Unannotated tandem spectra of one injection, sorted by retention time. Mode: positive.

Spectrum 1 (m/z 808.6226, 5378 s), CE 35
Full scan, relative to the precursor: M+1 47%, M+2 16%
trace (up to 10%): [790.6099,478.4969,437.4239]
minor (10 to 30%): [419.3583]
dominant (over 70%): [496.4584]

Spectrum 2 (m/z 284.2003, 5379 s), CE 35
trace (up to 10%): [172.1669,254.1889,199.0564,168.0129,242.2896,184.0450,185.1341,122.0735,170.1528,160.2038,198.1391,249.2029,144.0813,174.0957,247.2414,255.2039,162.0545,182.0695,228.2323,241.2656,214.2250,171.0918,136.0634]
minor (10 to 30%): [130.0035,248.2321,200.0860,267.2182,186.1624,158.0571]
major (30 to 70%): [256.2227,156.1124,266.1166]
dominant (over 70%): [157.0563]

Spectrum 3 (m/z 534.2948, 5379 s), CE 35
trace (up to 10%): [497.9188,473.3687,419.2607,459.2505,311.2910,447.5411,365.4081,478.5034,297.3561,391.4433,488.3932,403.6904,230.9295,339.3987,191.2281,489.4181,436.3626,387.2806,472.2393,401.2270,305.3364,364.8041,352.1992,421.0076,464.0615,476.0728,434.9553,399.4064,389.3686,449.0962,351.3984,501.3763,506.9324]
minor (10 to 30%): [516.4632]
major (30 to 70%): [515.3629]
dominant (over 70%): [475.2960]

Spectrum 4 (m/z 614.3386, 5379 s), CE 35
trace (up to 10%): [500.3577,268.3173,326.2534,530.8855,546.7087]
minor (10 to 30%): [447.9948,591.7623,554.6178,565.5589,550.4407,597.6653,327.2095,570.5128,307.1620,581.2820,578.5045,556.3023,553.5709,496.3182,486.2438,468.3937,567.2708,577.3614,579.4727,418.1243,515.5939,561.5774,426.4983,385.1526,295.0598,456.5166,430.5139,541.1022,310.8068]
major (30 to 70%): [595.5240]
dominant (over 70%): [596.5626]

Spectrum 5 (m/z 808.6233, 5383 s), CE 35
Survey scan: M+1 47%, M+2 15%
trace (up to 10%): [313.3497,790.1937,437.4000,478.2659,790.9120]
minor (10 to 30%): [419.3510]
dominant (over 70%): [496.4608]

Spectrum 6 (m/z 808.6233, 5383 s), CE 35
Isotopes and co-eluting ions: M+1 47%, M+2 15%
trace (up to 10%): [313.3087,420.4103,478.5118,790.8727]
minor (10 to 30%): [497.5377,419.3568]
dominant (over 70%): [496.4602]

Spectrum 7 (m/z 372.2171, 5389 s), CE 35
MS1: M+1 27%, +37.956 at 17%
trace (up to 10%): [114.0138,354.4060]
minor (10 to 30%): [142.0549]
dominant (over 70%): [183.9879]

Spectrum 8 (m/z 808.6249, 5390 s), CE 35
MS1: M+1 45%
trace (up to 10%): [420.4395,791.5732,790.8674,478.4266]
minor (10 to 30%): [497.5797,419.3718,313.2860]
dominant (over 70%): [496.4908]

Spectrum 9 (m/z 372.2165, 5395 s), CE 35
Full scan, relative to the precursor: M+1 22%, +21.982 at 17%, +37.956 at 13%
trace (up to 10%): [113.9885]
minor (10 to 30%): [141.9588]
dominant (over 70%): [183.9927]

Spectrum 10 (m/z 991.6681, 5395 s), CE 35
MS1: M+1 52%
trace (up to 10%): [599.3512,510.4442]
major (30 to 70%): [478.3780]
dominant (over 70%): [496.3926]

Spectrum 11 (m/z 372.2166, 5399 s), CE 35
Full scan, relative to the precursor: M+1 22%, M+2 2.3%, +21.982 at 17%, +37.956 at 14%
trace (up to 10%): [113.9832]
minor (10 to 30%): [142.0146]
dominant (over 70%): [183.9683]

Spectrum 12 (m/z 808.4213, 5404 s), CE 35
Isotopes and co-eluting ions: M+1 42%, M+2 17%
trace (up to 10%): [715.4156,313.2979,679.1998,772.5093,483.5204,515.3532,612.4940,733.4619,540.4905]
minor (10 to 30%): [661.4533,643.5026,419.4030]
major (30 to 70%): [496.4668]
dominant (over 70%): [790.3824]

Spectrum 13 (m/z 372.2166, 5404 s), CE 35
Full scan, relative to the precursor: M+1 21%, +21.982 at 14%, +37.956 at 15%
trace (up to 10%): [355.3497,143.0289,354.3712,114.0036,182.0965,356.3866]
minor (10 to 30%): [141.9208]
major (30 to 70%): [185.0716]
dominant (over 70%): [183.9902]

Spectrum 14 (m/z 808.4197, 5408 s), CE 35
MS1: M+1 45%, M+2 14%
trace (up to 10%): [715.4440,419.4066,733.5551,746.6069,483.5024,679.3223,515.5601]
minor (10 to 30%): [661.3210,643.4649]
major (30 to 70%): [496.4829]
dominant (over 70%): [790.3626]

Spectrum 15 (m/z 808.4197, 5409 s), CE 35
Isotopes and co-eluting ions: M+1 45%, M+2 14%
trace (up to 10%): [715.4691,419.3740,662.2892,733.3504,679.1400,772.5124,483.4587,644.5710,716.4752]
minor (10 to 30%): [661.3232,497.5152,643.3936]
major (30 to 70%): [496.4706,791.4875]
dominant (over 70%): [790.4102]

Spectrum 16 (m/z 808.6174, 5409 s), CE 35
trace (up to 10%): [715.5366,419.2905,772.4336,733.5666,612.4152,483.4081,515.4415,679.4710,274.0785]
minor (10 to 30%): [496.4538,661.3434,643.3875]
dominant (over 70%): [790.3586]

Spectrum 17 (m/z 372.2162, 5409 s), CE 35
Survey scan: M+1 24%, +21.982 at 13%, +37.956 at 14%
trace (up to 10%): [355.3614,354.3098,114.0047,143.1106,356.4300,329.3348]
minor (10 to 30%): [185.0390,141.9782]
dominant (over 70%): [184.0133]

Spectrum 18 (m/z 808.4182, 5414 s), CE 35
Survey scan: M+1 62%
trace (up to 10%): [715.4725,419.4315,733.4765,313.3511,772.4647,558.4879,679.1261,483.4051,612.4593,501.4747,687.5220,746.5231]
minor (10 to 30%): [661.3207,643.3072,789.8129]
major (30 to 70%): [496.4997]
dominant (over 70%): [790.4405]

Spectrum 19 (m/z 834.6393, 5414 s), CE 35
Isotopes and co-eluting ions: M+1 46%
minor (10 to 30%): [419.4325]
dominant (over 70%): [496.5476]

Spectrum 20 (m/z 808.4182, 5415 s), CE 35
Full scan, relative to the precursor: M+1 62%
trace (up to 10%): [313.3653,679.2249,715.5161,733.4174,644.4356,716.5389,612.4891,478.5490,772.2733,746.6368,558.4998,274.1473,420.4131,734.4940,483.4911,773.3989,540.4885,501.5440]
minor (10 to 30%): [497.5461,661.3677,643.3219,419.3065,662.4235]
dominant (over 70%): [496.4526,790.3761,791.4411]

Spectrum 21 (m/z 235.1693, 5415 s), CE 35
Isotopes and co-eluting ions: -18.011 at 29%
trace (up to 10%): [141.0325,133.0661,199.1837,137.1015,147.0887,177.1233,193.1276,118.9923,150.9827,165.0582,161.1233,125.1470,106.9765,95.0035,135.0598,173.2259,109.0736,220.1379,93.0564,123.0645,158.9933,81.0447,149.0362,163.1108,111.0685,191.0513]
minor (10 to 30%): [120.9948,207.1509]
major (30 to 70%): [189.1106,179.1321,175.0470]
dominant (over 70%): [217.1162]

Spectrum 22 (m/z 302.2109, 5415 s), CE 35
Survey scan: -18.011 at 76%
trace (up to 10%): [134.0187,234.0620,232.2360,188.0816,192.0668,176.0647,242.2947,158.0495,144.0867,246.2413,254.2127,274.3131,189.1007,217.0594,132.0013,233.1151,173.0182]
minor (10 to 30%): [284.0834,186.1258,174.0854,200.1630,230.2693,160.0167,260.1994,216.1478,147.9761,162.1040,172.1376,178.0614]
major (30 to 70%): [272.1790,203.1131,190.1156,164.0479,218.1807]
dominant (over 70%): [202.0974,204.0865]

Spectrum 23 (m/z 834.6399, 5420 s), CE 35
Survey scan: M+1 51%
minor (10 to 30%): [419.3270]
dominant (over 70%): [496.4640]

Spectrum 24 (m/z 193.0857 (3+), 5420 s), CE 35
trace (up to 10%): [106.9240]
minor (10 to 30%): [135.1080]
major (30 to 70%): [163.0177]
dominant (over 70%): [164.9877]

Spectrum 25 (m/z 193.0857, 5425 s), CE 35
trace (up to 10%): [107.0441]
minor (10 to 30%): [135.0346]
major (30 to 70%): [163.0051]
dominant (over 70%): [164.9881]

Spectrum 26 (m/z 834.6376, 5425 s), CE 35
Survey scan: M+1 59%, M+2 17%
minor (10 to 30%): [419.3865]
dominant (over 70%): [496.4357]

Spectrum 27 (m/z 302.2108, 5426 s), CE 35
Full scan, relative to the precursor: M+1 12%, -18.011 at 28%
trace (up to 10%): [160.1257,172.0132,242.1516,232.1713,134.0677,144.0813,176.0619,254.2124,214.1856,131.9738,217.1222,157.8402,192.1812,285.3048,130.0549,136.1030]
minor (10 to 30%): [218.1455,186.0784,164.0521,174.0691,200.1075,284.2604,148.0548,149.0166,150.0873,161.9051,177.9764,260.2453,230.2729,216.1220,188.1368]
major (30 to 70%): [272.2064,190.0848,203.1260]
dominant (over 70%): [202.0883,204.0327]

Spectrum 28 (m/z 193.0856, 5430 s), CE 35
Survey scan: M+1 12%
trace (up to 10%): [106.9443]
minor (10 to 30%): [135.0270]
major (30 to 70%): [162.9910]
dominant (over 70%): [164.9671]

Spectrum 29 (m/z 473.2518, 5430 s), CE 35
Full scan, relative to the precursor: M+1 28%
trace (up to 10%): [391.3681,193.1709,393.2983,301.2879,454.5193,373.2721,227.0307,409.1667,283.2429,363.3419,439.3438,163.1113,401.3299,377.3515,253.1499,441.2372,381.2139,172.9162,199.1232]
minor (10 to 30%): [455.1824,419.3040,311.1833]
major (30 to 70%): [437.2586,329.2135,421.1992]
dominant (over 70%): [403.2536]

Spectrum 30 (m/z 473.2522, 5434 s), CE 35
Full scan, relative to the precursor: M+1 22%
trace (up to 10%): [301.1637,391.3468,393.3705,409.2112,283.2331,163.1153,381.4291,227.1237,401.3710,217.0174,255.1906,199.1057,363.3868,359.1328,373.3843,395.3419,439.3432,377.3250,407.3234]
minor (10 to 30%): [419.3938,311.1947,193.1549]
major (30 to 70%): [437.2737,329.2806,421.2312,455.1070]
dominant (over 70%): [403.2893]

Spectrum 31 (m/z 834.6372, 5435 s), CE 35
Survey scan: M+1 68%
trace (up to 10%): [419.3707,420.3967]
minor (10 to 30%): [497.4740]
dominant (over 70%): [496.4514]

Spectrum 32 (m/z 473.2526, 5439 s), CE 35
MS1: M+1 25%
trace (up to 10%): [454.6529,193.1920,301.2946,393.3306,227.0287,409.4022,401.3113,163.0554,363.2680,283.2892,199.1530,271.1068,439.3567,373.3406,287.2308,441.2789,381.3183,253.0980,217.0314,349.2119]
minor (10 to 30%): [455.2773,419.2409,311.2309,391.3204]
major (30 to 70%): [437.2267,329.1820,421.2621]
dominant (over 70%): [403.3901]

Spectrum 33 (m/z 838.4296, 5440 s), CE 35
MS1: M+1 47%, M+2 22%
trace (up to 10%): [499.4344,806.5275,489.4863,498.4622,777.5746,794.5809,606.4827,695.3197,692.5403,796.6950,667.5482,821.5870,819.7565,517.4015]
minor (10 to 30%): [820.5045]
major (30 to 70%): [763.5070,531.5417,691.5126]
dominant (over 70%): [709.3806,677.5071]

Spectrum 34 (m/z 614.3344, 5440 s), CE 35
minor (10 to 30%): [567.8411,367.1054,582.4832,568.6589,268.2560,605.8130,583.4164,361.6518,581.4407,293.2163,501.7366,388.0640,469.2554,516.2108,263.0450,584.5095,485.1958,502.3813,572.7151,509.7578,451.2872,321.0810,577.2474,579.4629,555.3870,441.3392,359.3379,344.1891,525.6308,305.2978,329.2604,597.5947]
major (30 to 70%): [596.5651,578.3199,514.6022]
dominant (over 70%): [595.4774]

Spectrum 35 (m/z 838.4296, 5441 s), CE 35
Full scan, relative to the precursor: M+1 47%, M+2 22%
trace (up to 10%): [692.4798,821.4865,806.4156,794.5738,777.3785,778.4777,499.5470,807.6334,489.5694,795.5975,667.5595,796.7237,606.4335,695.4805,565.4199]
minor (10 to 30%): [678.5854,763.5062,531.4506,691.4834,764.6014,820.4540,532.4711]
major (30 to 70%): [677.4951,710.5105]
dominant (over 70%): [709.4427]

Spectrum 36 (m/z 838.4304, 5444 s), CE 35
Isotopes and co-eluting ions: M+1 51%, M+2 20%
trace (up to 10%): [806.5112,820.6717,489.5444,499.3906,794.4847,777.5675,820.0557,606.3978,565.5027,692.6423,776.6337,517.5430,695.4250,796.4777]
minor (10 to 30%): [763.5301,691.4833]
major (30 to 70%): [677.5422,531.4042]
dominant (over 70%): [709.4046]

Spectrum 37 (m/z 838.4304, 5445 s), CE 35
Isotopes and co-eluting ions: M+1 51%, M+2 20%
trace (up to 10%): [532.4360,764.5786,692.5065,820.5092,794.4975,821.5513,806.5580,777.5700,606.4398,489.5087,778.5466,807.5566]
minor (10 to 30%): [531.4924,763.5444,691.4396,678.4960]
major (30 to 70%): [677.5452,710.4623]
dominant (over 70%): [709.4168]

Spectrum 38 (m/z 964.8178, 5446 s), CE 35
trace (up to 10%): [919.9223,441.2151,697.4586,583.6552,420.1583,707.6696,419.2886,469.3331,473.9854]
minor (10 to 30%): [904.6686,431.4384,942.3159,696.5595,905.5938,463.4343,888.6627,947.4445,901.8950,565.2855,928.1844,929.3044,662.4650,758.6603,686.8535,391.3851,554.1635,843.6759,569.0923,636.2295,620.2394,730.7473,465.0654,934.7762]
major (30 to 70%): [586.3456,917.9796]
dominant (over 70%): [946.6581]

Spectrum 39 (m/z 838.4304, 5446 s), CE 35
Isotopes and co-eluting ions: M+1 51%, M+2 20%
trace (up to 10%): [822.5626,795.6342,778.5405,533.5216,777.7319,607.4510,763.9122,489.4990,807.4897,567.4359,566.4175,518.5231,779.6636,796.4868,696.8969,490.5925,808.5289,666.5929,500.5082]
minor (10 to 30%): [764.6127,692.4536,679.5315,532.4347,693.5108,531.3853,821.5027,709.3956,765.5349,677.4101]
major (30 to 70%): [678.4988,711.3577]
dominant (over 70%): [710.4522]

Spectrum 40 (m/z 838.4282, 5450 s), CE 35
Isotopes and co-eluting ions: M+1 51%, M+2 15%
trace (up to 10%): [820.5545,794.5039,777.5626,606.4092,806.4355,489.4572,692.3759,499.4419,665.3640,565.5791,667.4220]
minor (10 to 30%): [691.4789]
major (30 to 70%): [677.4607,531.4399,763.5252]
dominant (over 70%): [709.3715]

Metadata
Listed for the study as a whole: Petroselinum crispum, blank sample
Mass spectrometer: LTQ-FT (Thermo Fisher Scientific)
Sample: tissue: root; organism: Petroselinum crispum; cultivar: Paramount
Study: LC-MS analysis of parsley
